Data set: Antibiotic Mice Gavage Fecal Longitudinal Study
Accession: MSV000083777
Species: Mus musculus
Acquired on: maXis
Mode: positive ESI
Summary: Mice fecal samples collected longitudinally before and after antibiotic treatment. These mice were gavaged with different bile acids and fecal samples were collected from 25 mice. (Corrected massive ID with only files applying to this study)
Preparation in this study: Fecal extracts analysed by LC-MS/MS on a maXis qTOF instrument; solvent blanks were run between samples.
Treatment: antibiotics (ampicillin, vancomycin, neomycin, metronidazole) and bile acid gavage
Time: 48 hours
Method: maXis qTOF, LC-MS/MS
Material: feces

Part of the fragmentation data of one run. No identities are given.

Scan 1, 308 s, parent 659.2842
657.3227,9.8 / 483.3085,20.5 / 427.3580,10.6 / 411.3246,7.5 / 349.1347,6.6 / 325.1019,15.2 / 323.0973,7.8 / 293.2067,13.7 / 265.1539,10.4 / 263.1417,6.7 / 221.0488,9.1 / 212.1446,6.8 / 207.0630,19.6 / 179.0725,7.6 / 178.0559,13.1 / 177.0545,100.0 / 177.0138,11.7 / 166.0974,14.4 / 165.0894,32.2 / 151.0742,7.3 / 146.0312,9.1 / 145.0268,14.3

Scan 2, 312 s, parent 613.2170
610.3949,8.0 / 438.1725,11.8 / 437.1682,28.9 / 436.2226,7.2 / 420.1381,10.4 / 416.3266,17.0 / 398.3000,10.6 / 397.3113,7.4 / 378.0948,15.3 / 369.1713,7.1 / 322.1833,7.3 / 311.2146,7.4 / 299.1671,7.1 / 298.2301,7.7 / 268.8821,7.3 / 246.1152,14.6 / 227.1770,10.1 / 178.0572,29.1 / 177.0536,100.0 / 159.1071,7.1 / 145.0929,7.3 / 145.0275,42.7

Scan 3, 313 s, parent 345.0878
229.0559,24.6 / 229.0213,4.3 / 228.0483,100.0 / 200.9998,3.9 / 199.0494,3.9 / 195.0766,6.6 / 194.0570,6.3 / 188.0239,4.6 / 184.0799,3.9 / 182.0573,15.2 / 174.0604,4.5 / 171.1125,4.3 / 171.0775,4.5 / 166.0682,4.6 / 165.0797,4.0 / 151.1124,4.6 / 125.0415,4.7 / 109.0963,4.8 / 98.9388,3.9 / 95.0854,8.3 / 95.0625,5.9

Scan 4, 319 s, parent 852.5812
381.2928,4.0 / 380.2991,24.1 / 379.2951,100.0 / 365.3134,9.6 / 362.2846,8.6 / 361.2839,40.0 / 359.2382,4.0 / 344.2570,5.5

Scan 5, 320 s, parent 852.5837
496.2862,5.6 / 439.1846,4.3 / 425.1214,3.8 / 387.1448,3.3 / 381.2992,4.1 / 380.3003,25.6 / 379.2953,100.0 / 365.3217,6.4 / 363.2911,4.1 / 362.2842,5.0 / 361.2856,54.7 / 359.2432,3.8 / 327.1033,3.4 / 319.1702,3.4 / 263.1364,3.4 / 246.1521,4.3 / 245.1919,4.1 / 207.0676,5.0 / 205.1172,4.0 / 189.0880,3.6 / 188.1075,3.3 / 177.0573,13.3

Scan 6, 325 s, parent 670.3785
670.3740,23.6 / 496.3501,6.8 / 495.3503,33.4 / 494.3516,100.0 / 436.2785,6.9 / 435.2749,9.4 / 334.2443,5.2 / 333.2401,31.7 / 317.2200,4.0 / 247.1255,3.0 / 217.1621,3.1 / 205.1175,3.3 / 174.0567,5.5 / 171.0362,3.4 / 165.0936,3.4 / 144.1004,8.0 / 141.0193,4.0 / 123.0416,3.9 / 85.0298,3.7

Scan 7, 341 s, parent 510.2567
510.2610,100.0 / 415.2122,12.1 / 414.2040,14.3 / 413.2081,54.9 / 367.1928,22.7 / 364.2270,7.4 / 352.2650,9.1 / 300.1172,27.2 / 299.1331,6.1 / 283.1400,8.6 / 282.1070,12.8 / 281.1286,7.7 / 255.1363,8.4 / 251.1385,13.5 / 201.1222,6.4 / 187.0396,7.4 / 184.0751,7.2 / 165.0800,6.2 / 157.0667,6.3 / 154.0845,7.5 / 138.0532,35.0 / 107.0826,8.9

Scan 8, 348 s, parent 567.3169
565.3206,3.6 / 340.1777,3.3 / 339.1672,13.0 / 311.1694,4.9 / 283.1734,4.0 / 229.1548,9.7 / 228.0923,3.2 / 227.0882,29.1 / 226.0870,100.0 / 205.1161,3.4 / 199.0960,10.8 / 198.0905,77.1 / 191.1048,6.3 / 183.1080,3.3 / 177.0875,3.8 / 151.0724,8.8 / 118.0802,3.1 / 116.0674,9.3

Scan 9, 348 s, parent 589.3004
589.2958,100.0 / 493.2679,9.3 / 493.2289,10.4 / 492.2419,33.4 / 447.2328,10.9 / 446.2411,27.3 / 417.3367,14.8 / 381.3169,15.4 / 379.1714,7.8 / 370.2047,9.1 / 333.1544,22.5 / 251.1280,12.8 / 213.1662,10.4 / 199.1469,8.7 / 185.1373,11.7 / 177.0941,8.4 / 177.0551,8.8 / 163.1487,9.6 / 153.1326,8.6 / 145.0983,9.5 / 133.1025,9.4 / 131.0779,8.0

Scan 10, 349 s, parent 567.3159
377.1803,6.5 / 340.1729,6.3 / 339.1669,17.4 / 322.2790,4.8 / 321.1669,5.2 / 279.2014,4.6 / 229.1513,7.4 / 227.0887,16.3 / 226.0852,100.0 / 217.0839,4.6 / 199.0992,10.3 / 198.0900,62.6 / 191.1086,9.3 / 182.1163,4.5 / 177.0527,4.5 / 175.0721,6.6 / 171.1019,4.8 / 168.0740,6.6 / 151.0762,10.0 / 116.0710,10.6 / 88.0677,4.9 / 86.0993,8.4

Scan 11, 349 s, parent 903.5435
591.3243,10.6 / 591.2922,11.4 / 590.3500,5.7 / 590.2998,41.5 / 590.1977,5.0 / 589.3009,100.0 / 465.1736,3.5 / 447.2053,3.2 / 417.3360,11.9 / 358.0108,3.1 / 333.1312,3.2 / 312.1860,3.7 / 299.0654,3.1 / 281.2098,3.3 / 274.1084,3.3 / 243.1333,3.6 / 177.0537,3.3 / 172.1078,5.3

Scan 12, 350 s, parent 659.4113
659.4137,100.0 / 657.3557,5.6 / 499.2702,4.3 / 482.3328,8.6 / 481.3152,5.4 / 480.2746,4.4 / 444.3557,4.8 / 435.2572,5.7 / 399.3299,3.9 / 369.1487,4.5 / 363.1985,4.4 / 285.1227,5.1 / 253.1563,5.2 / 232.0980,4.2 / 219.1832,4.5 / 217.0333,6.2 / 193.0455,5.0 / 179.1144,4.4 / 162.1254,4.2 / 149.0800,4.0 / 136.0753,7.0 / 133.0618,4.6

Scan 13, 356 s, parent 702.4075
702.3983,3.4 / 700.3969,3.3 / 475.2613,4.2 / 474.2600,10.3 / 450.2306,3.2 / 428.2596,3.8 / 361.1755,5.8 / 334.1790,22.1 / 333.1803,100.0 / 315.1706,3.7 / 287.1747,10.6 / 283.1499,3.1 / 229.1174,5.2 / 215.1314,7.1 / 203.1006,4.0 / 199.1799,5.2 / 198.1282,3.1 / 169.1364,3.2 / 159.1164,4.1 / 147.1172,3.0 / 147.0451,3.2 / 116.0698,5.2

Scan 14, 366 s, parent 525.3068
411.2349,5.3 / 317.2011,5.0 / 311.2783,6.3 / 310.2714,6.8 / 308.2530,7.2 / 301.1218,5.5 / 298.1626,11.4 / 297.1611,13.5 / 295.1472,5.1 / 290.1344,5.2 / 270.1678,18.0 / 269.1655,27.8 / 220.1212,6.3 / 185.0805,14.3 / 184.0754,100.0 / 183.1488,6.1 / 182.0629,5.1 / 175.1514,6.6 / 133.0668,5.4 / 125.0972,5.6 / 116.0679,9.3 / 109.1008,4.8

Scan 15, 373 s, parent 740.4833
740.4847,100.0 / 695.3494,3.4 / 639.3091,3.4 / 622.3430,3.3 / 593.3799,4.9 / 563.3602,3.3 / 511.3363,3.2 / 384.2154,3.4 / 369.1118,3.4 / 361.1963,3.5 / 330.0410,3.4 / 309.2404,4.0 / 304.2697,4.0 / 272.1445,3.5 / 270.1700,3.9 / 265.1446,3.9 / 237.1830,3.4 / 215.0593,3.3 / 211.0855,3.6 / 177.1658,3.6 / 133.0897,9.2 / 95.0501,3.6

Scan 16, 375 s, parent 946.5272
832.4721,24.3 / 831.4694,70.3 / 718.3963,20.8 / 717.4119,21.8 / 716.4022,47.9 / 684.3980,19.8 / 578.3058,30.8 / 577.3035,51.9 / 570.3264,18.8 / 569.3348,52.0 / 541.3368,19.2 / 526.3104,15.6 / 525.3087,47.5 / 497.3115,15.8 / 463.2424,21.3 / 462.2376,55.7 / 438.2449,25.0 / 428.2512,31.7 / 412.2202,36.8 / 315.1700,38.9 / 263.1383,100.0 / 229.1535,29.6

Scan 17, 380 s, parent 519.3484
519.3460,42.5 / 185.0779,3.7 / 184.0728,100.0

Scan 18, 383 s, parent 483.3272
309.2996,3.1 / 308.2925,12.1 / 299.2603,4.3 / 185.0751,6.7 / 184.0734,100.0 / 125.0005,6.4 / 104.1069,20.5 / 86.0969,4.1

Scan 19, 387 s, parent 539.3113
484.2484,7.8 / 483.2462,100.0 / 337.2711,5.5 / 146.9832,7.4 / 104.1072,47.5

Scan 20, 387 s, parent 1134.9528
543.3240,5.4 / 542.3228,24.5 / 522.3583,7.2 / 521.3408,28.5 / 521.2853,3.9 / 520.3386,100.0 / 520.2668,6.6 / 520.0925,3.6

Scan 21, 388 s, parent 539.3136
502.3180,3.9 / 484.2476,7.9 / 483.2456,100.0 / 337.2738,5.1 / 146.9806,7.5 / 104.1074,44.7 / 86.0957,3.5

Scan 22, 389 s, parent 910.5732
543.3272,29.2 / 542.3184,100.0 / 542.2231,6.1 / 520.3447,9.4 / 509.2815,5.6 / 483.2452,27.1 / 338.1177,3.8 / 287.0891,4.1 / 202.1264,4.0 / 201.0917,5.2 / 200.1062,4.1 / 184.0704,3.4 / 172.1219,4.2 / 135.1069,3.4 / 104.1076,34.0

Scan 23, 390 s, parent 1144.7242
543.3252,4.8 / 542.3175,11.3 / 522.3489,9.8 / 521.3425,32.3 / 520.3380,100.0 / 184.0726,3.8 / 104.1042,5.0

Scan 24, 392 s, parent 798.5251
798.5231,100.0 / 708.2988,2.1 / 700.4009,2.0 / 664.4097,2.4 / 499.2012,1.8 / 483.2513,1.8 / 469.3873,2.0 / 447.4044,1.8 / 437.1577,1.9 / 353.2223,2.1 / 313.2820,2.2 / 289.0819,2.1 / 273.2404,1.7 / 219.1260,2.1 / 177.1166,3.8 / 166.0994,2.1 / 165.0961,3.0 / 147.0499,2.0 / 141.1642,1.9 / 141.0182,2.1 / 137.0485,1.8 / 133.0860,2.1

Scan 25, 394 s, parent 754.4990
754.4996,100.0 / 543.2881,1.5 / 495.2822,1.6 / 488.3147,1.5 / 480.2542,1.4 / 411.3763,1.4 / 391.2421,4.6 / 380.2359,1.5 / 346.1119,1.5 / 308.0821,1.7 / 305.9752,1.6 / 199.1756,1.5 / 198.1448,1.3 / 179.1132,1.3 / 177.1262,1.5 / 177.0537,5.5 / 141.1564,1.6 / 133.0813,1.5 / 127.0486,1.7 / 109.0576,1.3 / 90.0472,1.7 / 48.9764,1.3

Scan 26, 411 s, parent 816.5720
814.5506,4.7 / 813.5335,12.0 / 812.5427,7.2 / 546.3433,4.4 / 545.3361,25.6 / 544.3396,100.0 / 487.2649,4.0 / 486.2545,5.5 / 485.2654,34.5 / 105.1079,4.2 / 104.1063,44.2

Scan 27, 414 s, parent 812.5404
812.5455,100.0 / 710.3630,2.2 / 545.3329,2.8 / 544.3294,6.4 / 483.3347,3.1 / 393.2776,2.3 / 339.2107,2.2 / 312.1366,2.6 / 278.2169,2.2 / 267.1667,2.9 / 200.2147,2.6 / 184.0735,2.2 / 133.0835,4.7 / 89.0595,4.3

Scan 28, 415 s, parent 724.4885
724.4899,100.0 / 177.0529,2.9

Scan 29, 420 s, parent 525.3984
523.3618,4.1 / 354.2979,8.1 / 342.3122,4.1 / 341.3031,38.0 / 313.2868,4.2 / 280.3039,4.9 / 258.1033,3.9 / 185.1326,5.0 / 184.0734,100.0 / 177.1124,13.0 / 155.0089,10.3 / 145.0270,4.1 / 134.0870,5.5 / 133.0871,27.9 / 133.0678,4.9 / 124.9980,12.2 / 106.0454,4.1 / 104.1061,13.5 / 98.9843,16.8 / 89.0609,16.4 / 88.0408,5.9 / 86.0983,4.6

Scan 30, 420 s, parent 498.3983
496.3495,9.2 / 481.3776,11.4 / 327.2014,5.2 / 283.1844,5.3 / 258.1126,4.8 / 243.2340,9.9 / 243.2059,7.9 / 239.1474,5.4 / 236.1500,4.9 / 191.1797,5.0 / 184.0732,100.0 / 178.1101,5.4 / 177.1130,10.1 / 141.8640,5.5 / 133.0860,62.8 / 124.9982,4.8 / 113.1351,4.7 / 104.1057,12.4 / 89.0617,28.0 / 89.0432,4.5 / 85.1018,4.8 / 85.0301,5.3
